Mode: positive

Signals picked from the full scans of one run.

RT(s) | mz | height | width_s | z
676 | 1056.563 | 3.0e1 | 4 | 1
676 | 130.969 | 2.3e1 | 6 | -
676 | 278.620 | 2.3e1 | 5 | -
676 | 143.962 | 1.9e1 | 5 | -
677 | 113.966 | 4.1e1 | 6 | -
677 | 335.165 | 3.1e1 | 4 | -
677 | 110.018 | 2.5e1 | 21 | -
677 | 338.270 | 2.4e1 | 3 | -
677 | 631.182 | 2.0e1 | 3 | -
677 | 1121.560 | 1.8e1 | 5 | -
678 | 637.194 | 8.5e1 | 7 | -
678 | 601.257 | 6.4e1 | 8 | -
678 | 603.231 | 3.4e1 | 4 | -
678 | 604.226 | 2.3e1 | 6 | -
678 | 596.308 | 8.8e1 | 4 | 1
678 | 535.219 | 4.1e1 | 4 | -
678 | 139.987 | 2.9e1 | 16 | -
679 | 634.201 | 6.1e1 | 3 | -
679 | 184.980 | 2.0e1 | 5 | -
679 | 440.270 | 4.1e1 | 3 | 1
679 | 617.223 | 3.2e1 | 5 | -
679 | 620.267 | 2.1e1 | 4 | -
680 | 569.229 | 5.5e1 | 7 | -
680 | 1147.497 | 3.9e1 | 4 | -
680 | 545.265 | 2.7e1 | 6 | -
680 | 1149.513 | 4.5e1 | 3 | 1
680 | 544.271 | 4.4e1 | 4 | -
680 | 546.769 | 3.9e1 | 3 | -
680 | 545.779 | 3.4e1 | 3 | -
680 | 336.255 | 3.3e1 | 4 | -
681 | 543.272 | 6.5e1 | 4 | -
681 | 568.221 | 5.8e1 | 4 | -
681 | 1036.585 | 5.2e1 | 4 | 1
681 | 553.264 | 4.3e1 | 5 | -
681 | 243.207 | 3.8e1 | 5 | -
681 | 571.242 | 2.6e1 | 6 | -
681 | 573.239 | 2.1e1 | 2 | -
681 | 561.382 | 7.8e1 | 4 | -
681 | 568.233 | 6.2e1 | 4 | -
681 | 309.204 | 2.7e1 | 4 | -
681 | 130.968 | 1.9e1 | 7 | -
681 | 1146.482 | 1.9e1 | 4 | -
682 | 355.280 | 5.9e1 | 6 | 1
682 | 483.328 | 2.8e1 | 8 | -
683 | 158.961 | 5.7e1 | 10 | -
683 | 128.952 | 2.4e1 | 10 | -
683 | 130.963 | 2.1e1 | 4 | -
684 | 115.964 | 2.3e1 | 4 | -
684 | 243.212 | 2.4e1 | 3 | -
685 | 338.271 | 2.2e1 | 3 | -
685 | 515.306 | 2.1e1 | 4 | -
685 | 111.523 | 2.1e1 | 4 | -
686 | 561.378 | 5.8e1 | 4 | -
686 | 403.147 | 2.3e1 | 7 | -
687 | 701.364 | 5.1e1 | 8 | -
687 | 527.227 | 8.9e1 | 2 | -
687 | 561.170 | 7.1e1 | 3 | -
687 | 558.162 | 6.4e1 | 5 | -
687 | 1063.405 | 3.8e1 | 5 | -
687 | 443.179 | 1.8e1 | 6 | -
688 | 392.180 | 4.5e1 | 3 | -
688 | 1065.419 | 4.4e1 | 6 | -
688 | 241.194 | 4.2e1 | 4 | -
688 | 111.518 | 2.8e1 | 8 | -
688 | 370.167 | 2.7e1 | 3 | -
688 | 304.970 | 1.7e1 | 3 | -
689 | 559.172 | 5.4e1 | 3 | -
689 | 293.209 | 4.5e1 | 4 | -
689 | 563.180 | 3.6e1 | 9 | -
689 | 1035.461 | 3.4e1 | 5 | -
689 | 577.213 | 3.2e1 | 5 | -
689 | 467.118 | 3.1e1 | 6 | -
689 | 533.211 | 2.6e1 | 4 | 2
689 | 527.243 | 8.5e1 | 5 | -
689 | 1067.439 | 5.5e1 | 4 | 1
690 | 986.545 | 3.4e1 | 3 | -
690 | 300.973 | 2.0e1 | 4 | -
690 | 1013.515 | 6.5e1 | 5 | -
690 | 540.754 | 3.9e1 | 3 | -
690 | 541.756 | 3.9e1 | 6 | -
690 | 139.986 | 2.9e1 | 10 | -
691 | 1041.676 | 4.3e1 | 3 | -
691 | 1046.541 | 3.4e1 | 5 | -
691 | 1069.446 | 2.8e1 | 4 | -
691 | 278.614 | 2.7e1 | 2 | -
691 | 1082.492 | 2.4e1 | 5 | -
691 | 550.294 | 1.8e1 | 4 | -
691 | 494.325 | 1.6e1 | 3 | -
691 | 539.756 | 1.6e1 | 5 | -
691 | 548.284 | 5.9e1 | 4 | -
691 | 287.626 | 5.1e1 | 7 | 2
691 | 560.167 | 3.5e1 | 9 | -
691 | 999.612 | 3.5e1 | 4 | -
691 | 619.248 | 3.0e1 | 3 | -
691 | 287.122 | 2.5e1 | 5 | -
691 | 1078.483 | 1.9e1 | 7 | -
691 | 1122.581 | 1.6e1 | 4 | -
692 | 528.239 | 2.6e1 | 4 | -
692 | 158.961 | 4.2e1 | 4 | -
692 | 522.648 | 2.7e1 | 5 | -
692 | 115.965 | 1.6e1 | 7 | -
693 | 523.342 | 8.3e1 | 5 | -
693 | 619.242 | 3.0e1 | 6 | -
694 | 184.986 | 2.1e1 | 6 | -
694 | 992.593 | 7.5e1 | 3 | -
694 | 412.200 | 5.9e1 | 4 | -
695 | 576.237 | 1.6e1 | 5 | -
695 | 547.349 | 9.0e1 | 4 | -
695 | 553.270 | 6.0e1 | 6 | -
695 | 406.174 | 4.4e1 | 6 | -
695 | 1057.608 | 4.2e1 | 5 | -
695 | 1149.483 | 4.1e1 | 6 | -
695 | 471.234 | 3.7e1 | 4 | -
695 | 802.416 | 3.1e1 | 3 | -
695 | 572.224 | 3.1e1 | 5 | -
695 | 1077.496 | 2.8e1 | 5 | -
695 | 1085.525 | 2.8e1 | 4 | -
695 | 1146.514 | 2.7e1 | 4 | -
695 | 1148.501 | 2.6e1 | 5 | -
695 | 1058.567 | 2.2e1 | 4 | -
695 | 506.284 | 1.8e1 | 3 | -
695 | 1080.501 | 1.7e1 | 4 | -
696 | 1053.599 | 8.3e1 | 4 | -
696 | 539.279 | 7.7e1 | 3 | 1
696 | 262.226 | 6.8e1 | 3 | -
696 | 544.777 | 6.8e1 | 4 | 2
696 | 542.783 | 6.1e1 | 4 | -
696 | 800.925 | 5.6e1 | 4 | 2
696 | 596.296 | 3.6e1 | 8 | -
696 | 1151.492 | 3.4e1 | 4 | -
696 | 309.204 | 3.4e1 | 8 | -
696 | 407.184 | 3.2e1 | 3 | -
696 | 799.427 | 3.0e1 | 4 | 2
696 | 263.234 | 2.6e1 | 4 | -
696 | 610.224 | 2.4e1 | 5 | -
696 | 569.236 | 7.9e1 | 7 | -
696 | 547.367 | 7.1e1 | 6 | -
696 | 553.266 | 6.0e1 | 8 | 1
696 | 1082.528 | 5.2e1 | 5 | -
696 | 546.781 | 4.2e1 | 5 | -
696 | 309.208 | 3.0e1 | 7 | -
696 | 1087.542 | 2.9e1 | 3 | -
696 | 309.025 | 2.3e1 | 3 | -
697 | 569.226 | 7.5e1 | 5 | 1
697 | 279.229 | 4.2e1 | 5 | -
697 | 1083.548 | 3.7e1 | 5 | 1
697 | 548.357 | 3.0e1 | 4 | -
697 | 286.117 | 3.6e1 | 8 | -
697 | 100.509 | 3.1e1 | 12 | -
697 | 492.300 | 2.2e1 | 4 | -
698 | 561.259 | 4.2e1 | 5 | -
698 | 617.240 | 2.9e1 | 5 | -
698 | 603.231 | 1.9e1 | 4 | -
698 | 633.188 | 5.3e1 | 7 | -
698 | 1083.519 | 2.4e1 | 3 | -
699 | 405.257 | 1.8e1 | 4 | -
699 | 407.188 | 2.9e1 | 4 | -
700 | 583.258 | 2.3e1 | 4 | -
700 | 651.215 | 3.7e1 | 7 | -
700 | 112.517 | 1.8e1 | 8 | -
701 | 584.251 | 3.2e1 | 3 | -
701 | 1111.590 | 1.6e1 | 4 | -
702 | 619.277 | 6.3e1 | 3 | -
702 | 184.987 | 2.6e1 | 4 | -
702 | 269.177 | 2.0e1 | 3 | -
702 | 157.998 | 1.8e1 | 6 | -
703 | 651.206 | 3.2e1 | 4 | -
703 | 128.951 | 2.6e1 | 11 | -
704 | 186.958 | 3.6e1 | 3 | -
705 | 158.964 | 5.5e1 | 14 | -
705 | 143.961 | 2.6e1 | 17 | -
705 | 504.273 | 2.5e1 | 6 | -
706 | 113.964 | 3.6e1 | 27 | -
706 | 335.146 | 2.3e1 | 5 | -
706 | 1102.800 | 4.9e1 | 5 | -
706 | 1115.057 | 2.7e1 | 4 | -
706 | 130.967 | 2.2e1 | 12 | -
706 | 1471.711 | 1.8e1 | 4 | -
707 | 1103.806 | 5.8e1 | 4 | -
707 | 1103.043 | 5.1e1 | 6 | 2
707 | 1471.074 | 1.6e1 | 8 | -
707 | 494.321 | 2.6e1 | 10 | -
708 | 141.966 | 4.9e1 | 5 | -
708 | 140.998 | 1.9e1 | 5 | -
708 | 1116.772 | 1.7e1 | 4 | -
708 | 353.263 | 1.7e1 | 3 | -
708 | 1114.539 | 2.9e1 | 3 | 2
708 | 313.272 | 2.2e1 | 6 | -
708 | 974.519 | 1.9e1 | 4 | -
710 | 184.980 | 3.8e1 | 3 | -
710 | 143.957 | 2.8e1 | 10 | -
710 | 158.003 | 2.2e1 | 5 | -
712 | 139.990 | 3.5e1 | 6 | -
712 | 110.017 | 3.1e1 | 39 | -
713 | 112.514 | 2.5e1 | 9 | -
713 | 165.983 | 1.6e1 | 5 | -
713 | 115.967 | 2.5e1 | 6 | -
713 | 469.131 | 1.6e1 | 5 | -
714 | 253.050 | 3.9e1 | 4 | -
714 | 113.966 | 3.7e1 | 8 | -
714 | 465.254 | 3.0e1 | 3 | -
714 | 158.961 | 5.8e1 | 17 | -
714 | 660.479 | 2.6e1 | 5 | -
714 | 271.059 | 1.7e1 | 5 | -
715 | 415.220 | 5.5e1 | 7 | -
715 | 111.520 | 3.3e1 | 8 | -
715 | 865.445 | 2.4e1 | 7 | -
715 | 253.047 | 3.0e1 | 4 | -
715 | 184.984 | 2.8e1 | 6 | -
715 | 561.182 | 2.3e1 | 3 | -
716 | 616.452 | 5.4e1 | 4 | -
716 | 455.204 | 3.8e1 | 4 | -
716 | 158.964 | 5.4e1 | 7 | 1
717 | 489.135 | 2.6e1 | 4 | -
718 | 573.436 | 3.1e1 | 4 | -
718 | 545.376 | 2.0e1 | 5 | -
718 | 393.309 | 1.7e1 | 4 | -
718 | 577.383 | 2.8e1 | 8 | -
718 | 486.154 | 2.0e1 | 4 | -
719 | 555.402 | 2.4e1 | 5 | -
719 | 533.360 | 6.0e1 | 7 | 1
719 | 434.232 | 4.2e1 | 3 | -
719 | 556.436 | 3.0e1 | 4 | -
720 | 511.372 | 4.7e1 | 3 | -
720 | 139.987 | 4.3e1 | 26 | -
720 | 513.404 | 2.2e1 | 7 | -
721 | 512.409 | 7.7e1 | 7 | -
721 | 356.150 | 3.8e1 | 3 | -
721 | 542.421 | 3.0e1 | 7 | -
721 | 111.522 | 2.5e1 | 5 | -
721 | 491.157 | 1.6e1 | 4 | -
721 | 489.335 | 9.0e1 | 6 | -
721 | 467.352 | 8.3e1 | 4 | -
721 | 459.321 | 2.8e1 | 7 | -
722 | 498.393 | 8.1e1 | 8 | 1
722 | 322.290 | 3.0e1 | 5 | -
722 | 128.953 | 2.1e1 | 11 | -
723 | 143.961 | 3.0e1 | 5 | -
723 | 182.969 | 2.8e1 | 3 | -
723 | 358.268 | 6.2e1 | 3 | -
723 | 141.981 | 2.6e1 | 5 | -
723 | 438.363 | 2.5e1 | 3 | -
724 | 367.317 | 3.3e1 | 8 | -
724 | 111.518 | 3.1e1 | 4 | -
724 | 556.412 | 1.8e1 | 4 | -
724 | 314.226 | 1.7e1 | 4 | -
724 | 151.094 | 1.6e1 | 4 | -
724 | 425.364 | 5.9e1 | 4 | -
724 | 352.305 | 5.2e1 | 4 | -
724 | 113.965 | 4.1e1 | 22 | -
725 | 467.346 | 4.9e1 | 4 | -
725 | 184.984 | 3.1e1 | 7 | -
726 | 158.961 | 4.9e1 | 4 | -
726 | 158.004 | 2.3e1 | 6 | -
727 | 313.248 | 5.6e1 | 4 | -
727 | 350.326 | 2.2e1 | 3 | -
727 | 165.990 | 1.7e1 | 4 | -
728 | 436.283 | 7.7e1 | 8 | -
728 | 141.959 | 3.5e1 | 11 | -
728 | 393.316 | 3.3e1 | 13 | -
728 | 433.234 | 3.3e1 | 4 | -
728 | 510.216 | 2.0e1 | 3 | -
728 | 415.295 | 6.9e1 | 5 | -
728 | 371.272 | 4.2e1 | 4 | -
729 | 337.278 | 4.3e1 | 3 | -
729 | 111.518 | 3.0e1 | 4 | -
729 | 651.222 | 1.7e1 | 6 | -
729 | 620.432 | 1.9e1 | 4 | -
730 | 143.961 | 2.8e1 | 10 | -
730 | 650.205 | 2.1e1 | 6 | -
730 | 241.886 | 1.7e1 | 10 | -
730 | 262.149 | 3.5e1 | 6 | -
730 | 561.268 | 2.3e1 | 5 | -
730 | 596.258 | 2.0e1 | 4 | -
730 | 112.516 | 1.8e1 | 7 | -
731 | 518.317 | 5.9e1 | 4 | -
731 | 297.135 | 3.1e1 | 5 | -
731 | 576.397 | 3.0e1 | 5 | -
731 | 276.625 | 2.6e1 | 6 | -
731 | 371.276 | 5.3e1 | 5 | -
731 | 158.964 | 3.6e1 | 3 | -
731 | 581.309 | 2.4e1 | 5 | -
732 | 597.293 | 8.8e1 | 7 | -
732 | 327.249 | 2.9e1 | 16 | -
732 | 130.966 | 1.6e1 | 6 | -
733 | 349.289 | 5.1e1 | 15 | -
733 | 355.278 | 2.2e1 | 6 | -
734 | 619.272 | 2.1e1 | 9 | -
734 | 240.100 | 2.1e1 | 3 | -
734 | 449.290 | 2.0e1 | 4 | -
734 | 537.317 | 1.7e1 | 5 | -
735 | 428.330 | 2.2e1 | 6 | -
735 | 412.213 | 1.7e1 | 5 | -
736 | 184.985 | 3.2e1 | 3 | -
736 | 110.021 | 3.0e1 | 6 | -
736 | 380.333 | 3.4e1 | 8 | -
736 | 158.004 | 2.4e1 | 5 | -
737 | 261.221 | 2.7e1 | 4 | -
737 | 433.232 | 5.3e1 | 7 | -
737 | 140.995 | 1.7e1 | 4 | -
738 | 139.986 | 4.4e1 | 3 | -
739 | 369.377 | 2.1e1 | 3 | -
739 | 128.951 | 2.0e1 | 7 | -
739 | 158.961 | 5.0e1 | 4 | -
741 | 679.420 | 1.7e1 | 4 | -
741 | 110.016 | 2.8e1 | 5 | -
741 | 112.521 | 1.9e1 | 4 | -
742 | 350.315 | 1.9e1 | 5 | -
742 | 182.970 | 2.5e1 | 4 | -
742 | 703.388 | 1.6e1 | 6 | -
743 | 115.961 | 2.5e1 | 8 | -
743 | 261.220 | 2.0e1 | 8 | -
744 | 110.019 | 2.3e1 | 3 | -
744 | 489.249 | 2.3e1 | 6 | -
744 | 556.447 | 2.1e1 | 3 | -
745 | 115.966 | 2.8e1 | 14 | -
745 | 130.966 | 1.6e1 | 3 | -
745 | 117.961 | 1.6e1 | 8 | -
746 | 110.015 | 2.9e1 | 4 | -
747 | 141.964 | 3.7e1 | 4 | -
747 | 184.987 | 3.3e1 | 15 | -
748 | 556.441 | 3.1e1 | 6 | -
748 | 128.953 | 1.7e1 | 5 | -
748 | 182.966 | 2.8e1 | 6 | -
749 | 512.403 | 2.9e1 | 4 | -
749 | 539.311 | 2.9e1 | 4 | -
749 | 223.987 | 2.4e1 | 4 | -
749 | 561.380 | 2.1e1 | 4 | -
749 | 143.962 | 3.6e1 | 13 | -
750 | 355.281 | 3.8e1 | 6 | -
750 | 415.231 | 2.6e1 | 4 | -
750 | 158.001 | 2.3e1 | 14 | -
750 | 142.990 | 2.0e1 | 7 | -
751 | 115.962 | 2.4e1 | 6 | -
753 | 140.997 | 2.3e1 | 10 | -
753 | 112.517 | 2.8e1 | 18 | -
753 | 128.949 | 1.6e1 | 7 | -
755 | 158.960 | 4.1e1 | 10 | -
755 | 149.024 | 4.6e1 | 8 | -
756 | 468.389 | 3.4e1 | 8 | -
757 | 512.404 | 4.6e1 | 7 | -
758 | 139.988 | 6.4e1 | 19 | -
758 | 158.965 | 3.9e1 | 8 | -
759 | 512.413 | 4.7e1 | 8 | -
759 | 241.885 | 1.8e1 | 7 | -
759 | 540.438 | 1.6e1 | 5 | -
760 | 468.382 | 4.8e1 | 10 | 1
760 | 451.353 | 2.1e1 | 4 | -
762 | 473.335 | 5.6e1 | 3 | -
762 | 407.339 | 3.2e1 | 5 | -
763 | 546.309 | 7.7e1 | 4 | -
763 | 556.433 | 1.8e1 | 3 | -
763 | 139.986 | 6.5e1 | 9 | -
763 | 100.010 | 1.7e1 | 12 | -
764 | 184.987 | 3.8e1 | 11 | -
764 | 110.017 | 3.0e1 | 33 | -
764 | 452.391 | 2.5e1 | 6 | -
764 | 145.956 | 2.5e1 | 10 | -
765 | 141.960 | 5.8e1 | 12 | -
765 | 622.363 | 4.8e1 | 3 | -
765 | 140.994 | 2.6e1 | 6 | -
765 | 423.306 | 2.2e1 | 5 | -
765 | 451.359 | 1.8e1 | 5 | -
766 | 588.362 | 7.5e1 | 3 | 1
766 | 512.406 | 3.0e1 | 9 | -
766 | 580.315 | 1.9e1 | 3 | -
767 | 128.952 | 2.4e1 | 6 | -
768 | 113.964 | 3.3e1 | 36 | -
768 | 407.331 | 3.2e1 | 7 | -
769 | 496.402 | 1.8e1 | 5 | -
769 | 429.316 | 7.5e1 | 14 | 1
769 | 468.387 | 3.2e1 | 3 | -
769 | 182.961 | 2.9e1 | 5 | -
770 | 111.520 | 4.6e1 | 53 | -
770 | 452.389 | 2.8e1 | 4 | -
770 | 709.466 | 1.7e1 | 4 | -
771 | 113.015 | 2.7e1 | 7 | -
771 | 115.963 | 2.6e1 | 14 | -
771 | 158.962 | 3.8e1 | 15 | -
771 | 141.960 | 3.7e1 | 3 | -
772 | 113.962 | 3.0e1 | 6 | -
772 | 471.245 | 4.6e1 | 5 | -
772 | 363.306 | 3.7e1 | 7 | -
772 | 394.348 | 2.1e1 | 18 | -
773 | 489.256 | 6.6e1 | 7 | -
773 | 140.998 | 2.6e1 | 7 | -
774 | 385.291 | 5.2e1 | 13 | -
774 | 408.359 | 4.5e1 | 14 | -
774 | 548.371 | 2.3e1 | 3 | -
774 | 468.374 | 3.5e1 | 7 | -
775 | 567.201 | 2.7e1 | 6 | -
775 | 562.190 | 2.6e1 | 10 | -
776 | 565.201 | 6.1e1 | 9 | -
776 | 302.976 | 2.3e1 | 9 | -
776 | 364.325 | 2.4e1 | 6 | -
776 | 186.978 | 2.3e1 | 7 | -
776 | 165.984 | 1.8e1 | 7 | -
777 | 473.144 | 2.4e1 | 5 | -
777 | 531.265 | 7.4e1 | 7 | -
777 | 182.964 | 3.5e1 | 7 | -
